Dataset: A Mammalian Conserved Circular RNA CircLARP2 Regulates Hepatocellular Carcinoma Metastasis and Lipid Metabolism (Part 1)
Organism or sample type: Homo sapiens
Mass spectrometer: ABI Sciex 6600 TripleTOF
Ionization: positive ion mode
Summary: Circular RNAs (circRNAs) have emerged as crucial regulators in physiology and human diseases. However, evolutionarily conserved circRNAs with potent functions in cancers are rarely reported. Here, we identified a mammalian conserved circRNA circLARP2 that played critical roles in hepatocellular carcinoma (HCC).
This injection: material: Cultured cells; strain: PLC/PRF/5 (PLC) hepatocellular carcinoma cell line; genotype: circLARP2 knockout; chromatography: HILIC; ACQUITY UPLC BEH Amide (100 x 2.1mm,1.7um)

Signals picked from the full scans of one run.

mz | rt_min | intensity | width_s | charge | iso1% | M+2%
400.055 | 8.07 | 2.5e3 | 7 | - | - | -
223.073 | 8.09 | 1.8e4 | 29 | - | - | -
282.116 | 8.09 | 7.7e3 | 9 | 1 | 15 | -
335.061 | 8.09 | 5.1e3 | 10 | - | - | -
869.209 | 8.09 | 3.7e3 | 9 | - | - | -
70.064 | 8.09 | 3.1e3 | 14 | - | - | -
601.332 | 8.09 | 3.0e3 | 9 | 1 | 46 | -
423.122 | 8.09 | 2.1e3 | 7 | - | - | -
338.075 | 8.10 | 1.6e4 | 6 | 1 | 13 | -
646.166 | 8.10 | 7.6e3 | 4 | - | - | -
179.128 | 8.10 | 4.7e3 | 6 | - | - | -
760.680 | 8.10 | 4.3e3 | 13 | - | - | -
331.032 | 8.10 | 3.3e3 | 5 | - | - | -
294.152 | 8.10 | 2.4e3 | 49 | - | - | -
256.927 | 8.10 | 2.2e3 | 10 | - | - | -
84.080 | 8.11 | 8.6e3 | 10 | - | - | -
260.195 | 8.11 | 4.8e3 | 7 | - | - | -
192.030 | 8.11 | 3.0e3 | 6 | - | - | -
342.856 | 8.11 | 2.0e3 | 3 | - | - | -
392.127 | 8.12 | 1.5e4 | 4 | - | - | -
444.028 | 8.12 | 6.4e3 | 10 | - | - | -
409.108 | 8.12 | 5.5e3 | 9 | - | - | -
234.128 | 8.12 | 5.1e3 | 5 | - | - | -
241.896 | 8.12 | 5.0e3 | 5 | - | - | -
306.216 | 8.12 | 3.9e3 | 4 | - | - | -
293.094 | 8.12 | 2.8e3 | 5 | - | - | -
298.096 | 8.12 | 2.5e3 | 20 | - | - | -
501.998 | 8.13 | 1.1e4 | 3 | - | - | -
506.951 | 8.13 | 9.3e3 | 4 | 1 | 18 | -
240.169 | 8.13 | 7.7e3 | 5 | - | - | -
406.143 | 8.13 | 6.3e3 | 4 | 1 | 38 | -
351.238 | 8.13 | 5.3e3 | 5 | - | - | -
378.112 | 8.13 | 5.3e3 | 6 | - | - | -
343.233 | 8.13 | 4.2e3 | 9 | - | - | -
334.210 | 8.13 | 3.8e3 | 4 | - | - | -
968.489 | 8.13 | 2.5e3 | 3 | - | - | -
185.107 | 8.13 | 2.5e3 | 5 | - | - | -
185.128 | 8.14 | 1.3e4 | 6 | 2 | 36 | -
604.020 | 8.14 | 4.9e3 | 3 | - | - | -
942.165 | 8.14 | 2.5e3 | 2 | - | - | -
342.011 | 8.14 | 2.5e3 | 7 | - | - | -
156.041 | 8.14 | 2.3e3 | 9 | - | - | -
352.221 | 8.14 | 2.2e3 | 6 | - | - | -
744.079 | 8.16 | 1.7e4 | 4 | 1 | 27 | -
147.112 | 8.16 | 1.2e4 | 16 | - | - | -
869.059 | 8.16 | 4.0e3 | 6 | - | - | -
1018.247 | 8.17 | 6.8e3 | 3 | - | - | -
250.091 | 8.17 | 4.6e3 | 29 | - | - | -
263.048 | 8.17 | 4.5e3 | 6 | - | - | -
556.133 | 8.18 | 6.6e3 | 6 | - | - | -
170.091 | 8.18 | 6.3e3 | 9 | - | - | -
260.199 | 8.18 | 4.6e3 | 6 | - | - | -
635.132 | 8.18 | 3.2e3 | 5 | - | - | -
892.277 | 8.18 | 2.7e3 | 4 | - | - | -
298.099 | 8.18 | 2.5e3 | 6 | - | - | -
130.086 | 8.19 | 1.4e4 | 22 | 1 | 12 | -
234.085 | 8.19 | 1.1e4 | 5 | - | - | -
264.037 | 8.19 | 7.2e3 | 10 | - | - | -
187.078 | 8.19 | 5.7e3 | 4 | - | - | -
353.121 | 8.20 | 1.7e4 | 8 | - | - | -
744.073 | 8.20 | 9.0e3 | 2 | - | - | -
796.210 | 8.20 | 2.8e3 | 4 | - | - | -
379.136 | 8.20 | 2.7e3 | 13 | - | - | -
401.139 | 8.21 | 2.1e3 | 9 | - | - | -
483.989 | 8.22 | 7.4e3 | 5 | - | - | -
400.140 | 8.22 | 4.1e3 | 6 | - | - | -
934.354 | 8.22 | 2.3e3 | 3 | - | - | -
198.085 | 8.22 | 2.1e3 | 3 | - | - | -
485.310 | 8.23 | 1.0e4 | 5 | 1 | 35 | -
243.072 | 8.23 | 4.3e3 | 9 | - | - | -
87.099 | 8.23 | 3.8e3 | 6 | - | - | -
243.155 | 8.24 | 7.8e3 | 4 | - | - | -
390.126 | 8.24 | 5.0e3 | 5 | - | - | -
166.063 | 8.25 | 1.6e4 | 9 | - | - | -
359.189 | 8.25 | 6.5e3 | 6 | - | - | -
487.095 | 8.26 | 8.8e3 | 8 | - | - | -
405.088 | 8.26 | 4.2e3 | 3 | - | - | -
184.732 | 8.26 | 3.2e3 | 14 | - | - | -
189.159 | 8.27 | 1.1e4 | 20 | - | - | -
156.074 | 8.27 | 6.4e3 | 4 | - | - | -
742.198 | 8.27 | 3.8e3 | 4 | - | - | -
916.345 | 8.27 | 2.9e3 | 7 | - | - | -
319.996 | 8.27 | 2.1e3 | 12 | - | - | -
572.178 | 8.28 | 1.2e4 | 2 | - | - | -
146.980 | 8.28 | 8.5e3 | 22 | - | - | -
232.170 | 8.28 | 8.3e3 | 7 | - | - | -
71.073 | 8.28 | 4.7e3 | 6 | - | - | -
417.862 | 8.28 | 4.4e3 | 3 | - | - | -
357.249 | 8.28 | 4.3e3 | 3 | - | - | -
733.265 | 8.29 | 1.0e4 | 9 | - | - | -
243.076 | 8.30 | 3.9e3 | 4 | - | - | -
465.111 | 8.30 | 2.8e3 | 10 | - | - | -
126.001 | 8.30 | 2.8e3 | 10 | - | - | -
188.177 | 8.31 | 6.9e3 | 3 | - | - | -
284.050 | 8.31 | 2.9e3 | 10 | - | - | -
203.147 | 8.31 | 1.1e4 | 6 | - | - | -
337.896 | 8.31 | 3.3e3 | 6 | - | - | -
426.139 | 8.31 | 2.7e3 | 4 | - | - | -
359.183 | 8.31 | 6.3e3 | 4 | - | - | -
948.463 | 8.31 | 5.9e3 | 4 | - | - | -
353.124 | 8.31 | 5.9e3 | 8 | - | - | -
948.211 | 8.31 | 4.7e3 | 2 | 2 | 67 | -
282.041 | 8.31 | 3.2e3 | 3 | - | - | -
947.962 | 8.31 | 3.0e3 | 2 | - | - | -
734.270 | 8.31 | 2.6e3 | 8 | - | - | -
429.099 | 8.31 | 2.4e3 | 5 | - | - | -
80.973 | 8.33 | 7.2e3 | 22 | - | - | -
390.120 | 8.33 | 5.7e3 | 5 | - | - | -
246.181 | 8.33 | 4.0e3 | 4 | - | - | -
393.134 | 8.33 | 3.4e3 | 8 | - | - | -
484.975 | 8.33 | 3.3e3 | 3 | - | - | -
359.187 | 8.34 | 6.5e3 | 6 | - | - | -
485.280 | 8.34 | 5.0e3 | 4 | - | - | -
573.185 | 8.34 | 4.5e3 | 10 | - | - | -
466.300 | 8.35 | 3.6e3 | 8 | - | - | -
198.085 | 8.35 | 3.2e3 | 5 | - | - | -
166.061 | 8.36 | 1.9e4 | 15 | - | - | -
365.999 | 8.36 | 1.6e4 | 15 | - | - | -
282.037 | 8.36 | 4.3e3 | 3 | - | - | -
1032.349 | 8.36 | 4.1e3 | 4 | - | - | -
370.254 | 8.36 | 3.8e3 | 5 | - | - | -
1054.335 | 8.36 | 2.8e3 | 4 | - | - | -
572.180 | 8.36 | 1.7e4 | 8 | - | - | -
187.080 | 8.36 | 3.8e3 | 6 | - | - | -
355.153 | 8.36 | 3.3e3 | 4 | - | - | -
156.078 | 8.37 | 8.6e3 | 5 | - | - | -
988.513 | 8.37 | 5.9e3 | 1 | - | - | -
105.111 | 8.37 | 4.1e3 | 10 | - | - | -
322.992 | 8.37 | 3.7e3 | 7 | - | - | -
592.160 | 8.37 | 3.7e3 | 8 | - | - | -
988.307 | 8.37 | 2.7e3 | 4 | - | - | -
206.151 | 8.38 | 8.6e3 | 2 | - | - | -
582.203 | 8.38 | 4.1e3 | 9 | - | - | -
264.043 | 8.38 | 3.4e3 | 2 | - | - | -
241.028 | 8.38 | 3.1e3 | 10 | - | - | -
487.089 | 8.38 | 3.1e3 | 7 | - | - | -
592.150 | 8.38 | 2.9e3 | 2 | - | - | -
189.162 | 8.39 | 1.0e4 | 5 | - | - | -
170.092 | 8.39 | 3.4e3 | 1 | - | - | -
184.659 | 8.39 | 2.8e3 | 5 | - | - | -
184.796 | 8.39 | 2.3e3 | 4 | - | - | -
364.204 | 8.40 | 7.1e3 | 4 | - | - | -
206.156 | 8.40 | 4.4e3 | 5 | - | - | -
198.090 | 8.40 | 2.5e3 | 4 | - | - | -
222.026 | 8.40 | 7.5e3 | 3 | - | - | -
828.419 | 8.40 | 6.0e3 | 3 | - | - | -
998.096 | 8.40 | 3.1e3 | 2 | - | - | -
993.497 | 8.41 | 2.0e4 | 3 | - | - | -
993.701 | 8.41 | 1.1e4 | 3 | - | - | -
828.084 | 8.41 | 1.0e4 | 2 | - | - | -
709.939 | 8.41 | 8.8e3 | 2 | - | - | -
710.075 | 8.41 | 7.8e3 | 2 | - | - | -
828.259 | 8.41 | 5.5e3 | 2 | - | - | -
246.177 | 8.41 | 5.3e3 | 7 | - | - | -
827.749 | 8.41 | 3.3e3 | 2 | - | - | -
993.301 | 8.42 | 1.7e4 | 2 | - | - | -
994.113 | 8.42 | 7.5e3 | 3 | - | - | -
993.095 | 8.42 | 4.8e3 | 2 | 1 | 98 | -
228.077 | 8.42 | 2.6e3 | 23 | - | - | -
190.164 | 8.42 | 2.2e3 | 8 | - | - | -
993.897 | 8.43 | 1.1e4 | 2 | - | - | -
793.431 | 8.43 | 2.9e3 | 4 | 2 | 70 | -
709.787 | 8.43 | 2.8e3 | 2 | - | - | -
425.039 | 8.43 | 2.1e3 | 5 | - | - | -
110.068 | 8.44 | 5.4e3 | 4 | - | - | -
582.209 | 8.44 | 3.5e3 | 5 | - | - | -
1194.399 | 8.44 | 3.3e3 | 4 | 1 | 48 | -
130.086 | 8.45 | 1.3e4 | 4 | - | - | -
189.160 | 8.45 | 1.2e4 | 2 | - | - | -
166.063 | 8.45 | 9.9e3 | 3 | - | - | -
552.200 | 8.45 | 3.8e3 | 3 | - | - | -
793.420 | 8.46 | 5.5e3 | 4 | - | - | -
370.149 | 8.46 | 3.5e3 | 4 | - | - | -
287.170 | 8.47 | 1.7e4 | 6 | - | - | -
222.030 | 8.47 | 6.5e3 | 2 | - | - | -
326.009 | 8.47 | 2.5e3 | 4 | - | - | -
212.041 | 8.47 | 2.4e3 | 1 | - | - | -
509.077 | 8.47 | 4.0e3 | 8 | - | - | -
298.186 | 8.47 | 2.9e3 | 1 | - | - | -
241.031 | 8.48 | 3.3e3 | 7 | - | - | -
176.120 | 8.48 | 2.8e3 | 5 | - | - | -
71.074 | 8.48 | 2.8e3 | 1 | - | - | -
198.086 | 8.48 | 2.5e3 | 2 | - | - | -
98.982 | 8.48 | 1.7e4 | 2 | - | - | -
355.150 | 8.48 | 3.7e3 | 4 | - | - | -
405.006 | 8.48 | 3.7e3 | 8 | - | - | -
390.121 | 8.48 | 3.0e3 | 2 | - | - | -
170.090 | 8.48 | 7.0e3 | 3 | - | - | -
222.026 | 8.48 | 6.6e3 | 1 | - | - | -
326.013 | 8.48 | 3.0e3 | 3 | - | - | -
572.183 | 8.49 | 7.9e3 | 4 | - | - | -
353.119 | 8.49 | 5.7e3 | 6 | - | - | -
304.027 | 8.49 | 2.7e3 | 9 | - | - | -
487.095 | 8.49 | 2.5e3 | 3 | - | - | -
428.104 | 8.49 | 5.6e3 | 17 | - | - | -
429.101 | 8.49 | 3.9e3 | 1 | - | - | -
149.022 | 8.49 | 3.9e3 | 3 | - | - | -
360.201 | 8.49 | 2.9e3 | 9 | - | - | -
241.028 | 8.49 | 2.6e3 | 2 | - | - | -
250.090 | 8.49 | 7.7e3 | 1 | - | - | -
298.098 | 8.49 | 3.5e3 | 2 | - | - | -
74.095 | 8.50 | 2.1e3 | 7 | - | - | -
130.084 | 8.50 | 1.5e4 | 11 | - | - | -
189.158 | 8.50 | 1.3e4 | 10 | 1 | 15 | -
359.187 | 8.50 | 8.4e3 | 8 | - | - | -
288.173 | 8.50 | 4.8e3 | 1 | - | - | -
189.178 | 8.50 | 3.6e3 | 1 | - | - | -
176.125 | 8.50 | 3.2e3 | 2 | - | - | -
428.109 | 8.51 | 6.4e3 | 3 | - | - | -
206.155 | 8.51 | 3.8e3 | 3 | - | - | -
203.147 | 8.51 | 1.3e4 | 5 | - | - | -
366.003 | 8.51 | 5.9e3 | 3 | - | - | -
401.133 | 8.51 | 3.1e3 | 1 | - | - | -
319.995 | 8.51 | 2.3e3 | 5 | - | - | -
147.112 | 8.51 | 1.1e4 | 32 | - | - | -
171.148 | 8.51 | 3.2e3 | 1 | - | - | -
329.147 | 8.51 | 2.9e3 | 1 | - | - | -
134.025 | 8.51 | 2.2e3 | 4 | - | - | -
282.043 | 8.51 | 2.2e3 | 3 | - | - | -
146.025 | 8.51 | 2.1e3 | 1 | - | - | -
242.639 | 8.52 | 4.3e3 | 2 | - | - | -
487.097 | 8.52 | 2.4e3 | 7 | - | - | -
774.148 | 8.52 | 2.1e3 | 9 | - | - | -
296.114 | 8.52 | 5.8e3 | 11 | - | - | -
80.971 | 8.52 | 4.4e3 | 8 | - | - | -
366.136 | 8.53 | 2.5e3 | 10 | - | - | -
158.165 | 8.53 | 2.5e3 | 4 | - | - | -
258.107 | 8.54 | 5.2e3 | 11 | - | - | -
187.080 | 8.54 | 3.0e3 | 6 | - | - | -
476.777 | 8.54 | 2.2e3 | 4 | - | - | -
303.185 | 8.54 | 2.0e3 | 8 | - | - | -
223.076 | 8.55 | 8.9e3 | 4 | - | - | -
353.125 | 8.55 | 5.0e3 | 9 | - | - | -
428.033 | 8.55 | 4.6e3 | 20 | - | - | -
509.071 | 8.55 | 3.2e3 | 3 | - | - | -
326.011 | 8.55 | 2.9e3 | 8 | - | - | -
242.126 | 8.55 | 2.3e3 | 5 | - | - | -
298.188 | 8.56 | 8.7e3 | 3 | - | - | -
232.171 | 8.56 | 6.6e3 | 4 | - | - | -
774.393 | 8.56 | 5.1e3 | 4 | - | - | -
192.029 | 8.56 | 2.1e3 | 8 | - | - | -
400.142 | 8.57 | 1.4e4 | 11 | 1 | 28 | 8
359.183 | 8.57 | 8.3e3 | 4 | - | - | -
263.053 | 8.57 | 7.9e3 | 8 | - | - | -
264.047 | 8.57 | 3.8e3 | 6 | - | - | -
774.644 | 8.57 | 2.4e3 | 5 | - | - | -
156.147 | 8.57 | 2.1e3 | 14 | - | - | -
298.094 | 8.58 | 5.4e3 | 17 | 1 | 22 | -
251.095 | 8.58 | 2.7e3 | 5 | - | - | -
152.048 | 8.58 | 2.1e3 | 4 | - | - | -
768.269 | 8.59 | 5.1e3 | 4 | 2 | 84 | -
744.856 | 8.59 | 5.0e3 | 2 | - | - | -
744.767 | 8.59 | 4.8e3 | 2 | - | - | -
366.001 | 8.59 | 4.5e3 | 3 | - | - | -
1023.303 | 8.59 | 4.0e3 | 2 | - | - | -
149.024 | 8.59 | 3.8e3 | 5 | - | - | -
170.056 | 8.59 | 3.0e3 | 6 | - | - | -
1023.556 | 8.60 | 1.2e4 | 3 | - | - | -
819.245 | 8.60 | 5.6e3 | 3 | - | - | -
1023.432 | 8.60 | 4.5e3 | 3 | - | - | -
1169.498 | 8.60 | 3.8e3 | 3 | - | - | -
1169.914 | 8.60 | 3.6e3 | 3 | - | - | -
909.721 | 8.60 | 3.3e3 | 3 | - | - | -
909.826 | 8.60 | 3.3e3 | 3 | - | - | -
345.137 | 8.60 | 2.3e3 | 5 | - | - | -
250.093 | 8.61 | 1.3e4 | 23 | 1 | 9 | -
1169.633 | 8.61 | 4.7e3 | 3 | - | - | -
242.638 | 8.61 | 2.8e3 | 4 | - | - | -
572.179 | 8.61 | 2.2e3 | 4 | - | - | -
744.674 | 8.62 | 7.3e3 | 3 | - | - | -
124.085 | 8.62 | 4.0e3 | 5 | - | - | -
343.143 | 8.62 | 3.1e3 | 10 | - | - | -
170.092 | 8.62 | 1.1e4 | 9 | - | - | -
242.642 | 8.62 | 3.2e3 | 22 | - | - | -
737.375 | 8.62 | 2.8e3 | 2 | - | - | -
203.147 | 8.63 | 9.6e3 | 3 | - | - | -
205.153 | 8.63 | 8.2e3 | 27 | - | - | -
123.054 | 8.63 | 2.2e3 | 3 | - | - | -
849.801 | 8.63 | 2.2e3 | 2 | - | - | -
166.063 | 8.64 | 6.1e3 | 13 | - | - | -
348.066 | 8.64 | 3.4e3 | 10 | - | - | -
329.145 | 8.64 | 3.4e3 | 4 | - | - | -
246.183 | 8.64 | 3.4e3 | 6 | - | - | -
157.063 | 8.64 | 2.5e3 | 7 | - | - | -
130.086 | 8.66 | 1.1e4 | 17 | - | - | -
1071.959 | 8.67 | 1.7e4 | 6 | - | - | -
954.968 | 8.67 | 1.4e4 | 6 | - | - | -
147.114 | 8.67 | 9.6e3 | 6 | - | - | -
389.117 | 8.67 | 9.6e3 | 13 | - | - | -
1073.953 | 8.67 | 8.6e3 | 4 | 2 | 154 | -
955.296 | 8.67 | 5.8e3 | 5 | - | - | -
252.160 | 8.67 | 4.3e3 | 3 | - | - | -
1076.946 | 8.67 | 4.3e3 | 4 | - | - | -
1074.842 | 8.67 | 3.6e3 | 5 | - | - | -
957.523 | 8.67 | 2.1e3 | 5 | - | - | -
859.668 | 8.68 | 1.9e4 | 5 | - | - | -
857.868 | 8.68 | 1.3e4 | 4 | - | - | -
716.565 | 8.68 | 1.3e4 | 5 | - | - | -
1074.209 | 8.68 | 1.2e4 | 5 | - | - | -
659.832 | 8.68 | 1.2e4 | 5 | - | - | -
1072.087 | 8.68 | 1.1e4 | 3 | - | - | -
714.973 | 8.68 | 1.0e4 | 5 | - | - | -
859.472 | 8.68 | 1.0e4 | 5 | 2 | 80 | -
952.190 | 8.68 | 1.0e4 | 4 | - | - | -
659.748 | 8.68 | 9.9e3 | 5 | - | - | -
781.702 | 8.68 | 9.0e3 | 6 | - | - | -
659.672 | 8.68 | 8.1e3 | 5 | - | - | -
659.978 | 8.68 | 7.6e3 | 5 | - | - | -
659.903 | 8.68 | 7.0e3 | 6 | - | - | -
955.411 | 8.68 | 6.4e3 | 4 | - | - | -
715.063 | 8.68 | 6.4e3 | 5 | - | - | -
781.788 | 8.68 | 5.9e3 | 3 | - | - | -
1077.074 | 8.68 | 5.8e3 | 5 | - | - | -
716.812 | 8.68 | 5.1e3 | 3 | - | - | -
857.970 | 8.68 | 5.0e3 | 3 | - | - | -
1074.708 | 8.68 | 4.3e3 | 5 | - | - | -
957.399 | 8.68 | 4.0e3 | 3 | - | - | -
957.298 | 8.68 | 3.0e3 | 4 | - | - | -
714.559 | 8.69 | 2.0e4 | 6 | 3 | 84 | -
1074.325 | 8.69 | 1.8e4 | 5 | - | - | -
857.175 | 8.69 | 1.8e4 | 4 | 2 | 110 | -
779.884 | 8.69 | 1.7e4 | 6 | - | - | -
1071.206 | 8.69 | 1.6e4 | 5 | 2 | 181 | -
714.476 | 8.69 | 1.5e4 | 5 | 3 | 133 | -
781.519 | 8.69 | 1.5e4 | 5 | - | - | -
859.572 | 8.69 | 1.4e4 | 3 | - | - | -
954.954 | 8.69 | 1.3e4 | 6 | - | - | -
955.083 | 8.69 | 1.3e4 | 5 | - | - | -
781.608 | 8.69 | 1.3e4 | 4 | - | - | -
955.188 | 8.69 | 1.2e4 | 4 | - | - | -
857.070 | 8.69 | 1.2e4 | 3 | - | - | -
859.461 | 8.69 | 1.2e4 | 6 | 2 | 69 | -
859.365 | 8.69 | 1.1e4 | 4 | 2 | 59 | -
716.394 | 8.69 | 9.5e3 | 4 | - | - | -
714.389 | 8.69 | 5.0e3 | 4 | - | - | -
659.590 | 8.69 | 4.0e3 | 3 | - | - | -
716.314 | 8.69 | 3.8e3 | 4 | 3 | 123 | -
1094.465 | 8.69 | 3.8e3 | 2 | - | - | -
149.024 | 8.69 | 3.1e3 | 6 | - | - | -
957.510 | 8.69 | 2.8e3 | 3 | - | - | -
718.302 | 8.69 | 2.7e3 | 2 | - | - | -
1073.836 | 8.69 | 2.1e3 | 3 | - | - | -
1076.824 | 8.69 | 2.1e3 | 5 | - | - | -
779.794 | 8.70 | 1.7e4 | 5 | - | - | -
952.298 | 8.70 | 1.5e4 | 6 | 3 | 258 | -
1074.085 | 8.70 | 1.1e4 | 5 | 2 | 65 | -
859.769 | 8.70 | 1.1e4 | 5 | - | - | -
781.429 | 8.70 | 1.1e4 | 5 | - | - | -
779.972 | 8.70 | 8.5e3 | 5 | - | - | -
953.067 | 8.70 | 7.3e3 | 6 | - | - | -
1071.083 | 8.70 | 6.9e3 | 5 | - | - | -
661.360 | 8.70 | 4.9e3 | 4 | - | - | -
661.592 | 8.70 | 4.5e3 | 3 | - | - | -
860.073 | 8.70 | 3.8e3 | 5 | - | - | -
1072.214 | 8.70 | 3.6e3 | 5 | - | - | -
661.512 | 8.70 | 3.5e3 | 5 | - | - | -
780.073 | 8.70 | 3.4e3 | 5 | - | - | -
861.961 | 8.70 | 3.4e3 | 3 | - | - | -
861.874 | 8.71 | 5.4e3 | 4 | - | - | -
781.336 | 8.71 | 4.9e3 | 6 | - | - | -
1094.345 | 8.71 | 2.8e3 | 3 | - | - | -
781.239 | 8.71 | 2.4e3 | 6 | - | - | -
1077.093 | 8.71 | 2.4e3 | 3 | - | - | -
953.317 | 8.71 | 2.3e3 | 5 | - | - | -
252.163 | 8.72 | 4.5e3 | 7 | - | - | -
509.074 | 8.72 | 2.8e3 | 9 | - | - | -
170.055 | 8.73 | 2.3e3 | 10 | - | - | -
348.069 | 8.74 | 3.0e3 | 15 | 1 | 20 | -
158.089 | 8.75 | 3.0e3 | 5 | - | - | -
124.084 | 8.76 | 5.0e3 | 8 | - | - | -
205.083 | 8.76 | 2.1e3 | 4 | - | - | -
223.075 | 8.77 | 6.7e3 | 11 | - | - | -
326.012 | 8.77 | 4.0e3 | 8 | - | - | -
258.109 | 8.77 | 3.7e3 | 19 | - | - | -
405.006 | 8.77 | 3.0e3 | 5 | - | - | -
222.026 | 8.78 | 3.9e3 | 6 | - | - | -
111.091 | 8.78 | 3.1e3 | 22 | - | - | -
369.138 | 8.80 | 5.2e3 | 3 | - | - | -
203.149 | 8.80 | 6.7e3 | 25 | - | - | -
359.186 | 8.80 | 6.7e3 | 15 | 1 | 22 | -
329.143 | 8.80 | 3.3e3 | 14 | 1 | 17 | -
111.054 | 8.80 | 3.0e3 | 4 | - | - | -
503.314 | 8.80 | 2.9e3 | 11 | - | - | -
660.823 | 8.80 | 2.5e3 | 1 | - | - | -
717.639 | 8.80 | 2.4e3 | 1 | - | - | -
218.183 | 8.80 | 2.4e3 | 8 | - | - | -
954.188 | 8.81 | 7.3e3 | 10 | - | - | -
371.654 | 8.81 | 6.2e3 | 18 | - | - | -
264.048 | 8.81 | 4.4e3 | 5 | - | - | -
781.158 | 8.81 | 4.0e3 | 4 | - | - | -
956.416 | 8.81 | 3.9e3 | 2 | - | - | -
189.158 | 8.82 | 8.1e3 | 7 | - | - | -
130.085 | 8.82 | 7.8e3 | 16 | - | - | -
858.575 | 8.82 | 4.6e3 | 8 | - | - | -
716.057 | 8.82 | 3.6e3 | 3 | - | - | -
662.596 | 8.82 | 3.4e3 | 6 | - | - | -
742.299 | 8.82 | 2.6e3 | 9 | - | - | -
111.089 | 8.82 | 2.4e3 | 4 | - | - | -
428.100 | 8.83 | 3.1e3 | 6 | - | - | -
158.166 | 8.83 | 2.5e3 | 5 | - | - | -
